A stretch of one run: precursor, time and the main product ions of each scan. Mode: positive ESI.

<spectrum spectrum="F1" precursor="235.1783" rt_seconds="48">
<mz_values>86.091 125.027 177.089 210.967 213.003 217.107 219.109 235.178</mz_values>
<intensity_values>0.199 0.157 0.127 0.048 0.130 0.148 0.097 1.000</intensity_values>
</spectrum>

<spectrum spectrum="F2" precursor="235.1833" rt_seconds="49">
<mz_values>86.096 201.921 217.107 235.180</mz_values>
<intensity_values>0.417 0.051 0.220 1.000</intensity_values>
</spectrum>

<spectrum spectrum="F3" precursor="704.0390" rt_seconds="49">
<mz_values>229.073 286.931 326.743 331.809 342.242 435.058 579.962 644.007 644.419 645.017 683.956 687.877</mz_values>
<intensity_values>0.044 0.083 0.114 0.166 0.130 0.049 0.052 1.000 0.047 0.086 0.060 0.075</intensity_values>
</spectrum>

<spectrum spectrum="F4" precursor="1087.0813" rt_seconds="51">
<mz_values>166.091 167.067 168.042 304.381 431.959 512.942 622.042 789.991 791.009 882.558 900.808 922.004 923.012 924.000</mz_values>
<intensity_values>0.218 0.204 0.259 0.199 0.202 0.128 0.098 0.305 0.098 0.123 0.134 1.000 0.153 0.123</intensity_values>
</spectrum>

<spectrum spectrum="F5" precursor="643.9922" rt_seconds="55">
<mz_values>260.978 303.771 402.773 478.759 530.157 553.878 608.998</mz_values>
<intensity_values>0.610 0.305 0.576 0.780 1.000 0.915 0.915</intensity_values>
</spectrum>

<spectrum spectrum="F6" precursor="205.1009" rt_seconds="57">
<mz_values>128.945 144.075 146.062 159.096 181.956 188.070 189.074 190.085</mz_values>
<intensity_values>0.071 0.088 0.206 0.050 0.042 1.000 0.183 0.062</intensity_values>
</spectrum>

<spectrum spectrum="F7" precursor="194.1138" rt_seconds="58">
<mz_values>107.044</mz_values>
<intensity_values>1.000</intensity_values>
</spectrum>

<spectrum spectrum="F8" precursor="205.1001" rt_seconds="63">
<mz_values>144.077 146.058 170.056 180.019 186.003 186.967 188.069 189.074 195.937 205.099</mz_values>
<intensity_values>0.050 0.164 0.155 0.106 0.085 0.092 1.000 0.211 0.077 0.201</intensity_values>
</spectrum>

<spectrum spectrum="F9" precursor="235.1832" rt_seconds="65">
<mz_values>86.096 108.088 166.082 177.130 216.965 235.182</mz_values>
<intensity_values>0.065 0.131 0.210 0.186 0.137 1.000</intensity_values>
</spectrum>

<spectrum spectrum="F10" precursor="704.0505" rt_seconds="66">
<mz_values>86.095 186.964 344.986 408.982 473.979 485.931 493.882 514.898 528.121 636.809 644.009 645.008 647.030 700.279</mz_values>
<intensity_values>0.185 0.134 0.157 0.224 0.112 0.104 0.193 0.182 0.165 0.118 1.000 0.608 0.090 0.115</intensity_values>
</spectrum>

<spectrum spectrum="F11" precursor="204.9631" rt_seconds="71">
<mz_values>114.020 132.084 164.000 176.015 181.894 188.071 188.187</mz_values>
<intensity_values>0.090 0.083 0.067 0.074 0.032 1.000 0.033</intensity_values>
</spectrum>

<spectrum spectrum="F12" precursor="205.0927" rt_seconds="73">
<mz_values>142.062 144.082 149.055 171.059 188.071 189.070 196.950 205.095</mz_values>
<intensity_values>0.108 0.097 0.099 0.122 1.000 0.147 0.030 0.287</intensity_values>
</spectrum>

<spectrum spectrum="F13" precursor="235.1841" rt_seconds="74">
<mz_values>125.028 173.081 177.013 217.099</mz_values>
<intensity_values>0.422 0.398 1.000 0.591</intensity_values>
</spectrum>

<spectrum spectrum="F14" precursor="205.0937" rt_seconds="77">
<mz_values>133.107 146.059 170.093 177.964 186.952 188.070 188.171 188.196 189.072 202.005</mz_values>
<intensity_values>0.078 0.153 0.090 0.087 0.075 1.000 0.036 0.029 0.099 0.071</intensity_values>
</spectrum>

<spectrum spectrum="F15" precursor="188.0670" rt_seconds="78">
<mz_values>129.943 141.089 169.077 181.949 182.953 183.031 188.071</mz_values>
<intensity_values>0.106 0.144 0.124 0.116 0.192 0.144 1.000</intensity_values>
</spectrum>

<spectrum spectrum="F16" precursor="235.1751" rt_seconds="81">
<mz_values>86.097 195.924 198.933 212.965 228.965 235.178</mz_values>
<intensity_values>0.538 0.156 0.034 0.094 0.164 1.000</intensity_values>
</spectrum>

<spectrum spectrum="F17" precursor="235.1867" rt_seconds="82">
<mz_values>86.095 87.096 87.959 132.100 217.114 219.039</mz_values>
<intensity_values>1.000 0.979 0.659 0.585 0.968 0.404</intensity_values>
</spectrum>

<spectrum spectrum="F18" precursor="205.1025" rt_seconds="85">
<mz_values>114.974 143.070 144.076 165.117 187.008 187.100 188.069 188.145 189.069 189.173</mz_values>
<intensity_values>0.071 0.082 0.044 0.121 0.066 0.081 1.000 0.051 0.190 0.035</intensity_values>
</spectrum>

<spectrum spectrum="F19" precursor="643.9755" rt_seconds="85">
<mz_values>260.014 317.864 400.877 419.145 483.142 525.288 562.019 569.101 592.883</mz_values>
<intensity_values>1.000 0.611 0.458 0.472 0.375 0.653 0.236 0.597 0.403</intensity_values>
</spectrum>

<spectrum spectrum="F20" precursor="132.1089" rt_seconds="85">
<mz_values>86.097 87.105 104.046 109.106 115.037</mz_values>
<intensity_values>1.000 0.573 0.469 0.198 0.469</intensity_values>
</spectrum>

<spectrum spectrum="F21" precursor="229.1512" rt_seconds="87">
<mz_values>97.968 118.083 146.079 186.038 186.963 188.022 201.193 229.152</mz_values>
<intensity_values>0.186 0.150 0.147 0.130 0.133 0.130 0.141 1.000</intensity_values>
</spectrum>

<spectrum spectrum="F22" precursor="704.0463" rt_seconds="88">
<mz_values>80.948 192.948 350.229 410.773 546.974 583.751 601.120 602.024 643.938 644.013 644.996 645.033 646.008 659.019</mz_values>
<intensity_values>0.086 0.073 0.089 0.061 0.087 0.065 0.072 0.133 0.124 1.000 0.117 0.059 0.089 0.059</intensity_values>
</spectrum>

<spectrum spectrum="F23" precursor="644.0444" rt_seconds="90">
<mz_values>218.072 268.863 328.081 345.005 452.801 463.048 605.124</mz_values>
<intensity_values>0.609 0.562 0.562 0.734 1.000 0.328 0.406</intensity_values>
</spectrum>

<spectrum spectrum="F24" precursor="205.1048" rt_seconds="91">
<mz_values>118.064 146.057 159.091 186.999 188.069 189.074</mz_values>
<intensity_values>0.033 0.156 0.064 0.092 1.000 0.172</intensity_values>
</spectrum>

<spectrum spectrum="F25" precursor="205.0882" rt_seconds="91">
<mz_values>140.993 146.064 159.090 159.110 162.115 169.054 169.091 177.109 188.071 189.082</mz_values>
<intensity_values>0.063 0.119 0.080 0.072 0.053 0.061 0.057 0.053 1.000 0.141</intensity_values>
</spectrum>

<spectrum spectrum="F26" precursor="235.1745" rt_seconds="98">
<mz_values>86.096 177.010 189.095 197.961</mz_values>
<intensity_values>1.000 0.527 0.171 0.457</intensity_values>
</spectrum>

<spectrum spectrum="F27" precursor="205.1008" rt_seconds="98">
<mz_values>144.089 146.061 170.059 179.016 188.070 188.858 189.074 205.099</mz_values>
<intensity_values>0.053 0.102 0.119 0.061 1.000 0.028 0.140 0.352</intensity_values>
</spectrum>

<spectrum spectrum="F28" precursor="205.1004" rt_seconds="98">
<mz_values>118.062 132.080 145.053 146.059 158.005 159.089 170.061 176.010 182.981 187.045 187.985 188.069 189.072 205.097</mz_values>
<intensity_values>0.036 0.043 0.045 0.047 0.049 0.077 0.090 0.031 0.041 0.036 0.042 1.000 0.128 0.276</intensity_values>
</spectrum>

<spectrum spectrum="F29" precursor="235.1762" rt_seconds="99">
<mz_values>86.098 133.975 157.100 212.967 217.108 218.969 219.046 235.180</mz_values>
<intensity_values>0.213 0.065 0.046 0.052 0.055 0.039 0.018 1.000</intensity_values>
</spectrum>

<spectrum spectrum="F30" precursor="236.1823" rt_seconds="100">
<mz_values>179.115 207.063 236.179</mz_values>
<intensity_values>1.000 0.576 0.612</intensity_values>
</spectrum>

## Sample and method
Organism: Homo sapiens
Mass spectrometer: maXis
Preparation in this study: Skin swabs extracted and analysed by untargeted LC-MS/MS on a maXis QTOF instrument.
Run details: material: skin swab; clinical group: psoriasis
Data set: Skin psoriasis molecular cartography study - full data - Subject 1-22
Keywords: Skin, Psoriasis
MassIVE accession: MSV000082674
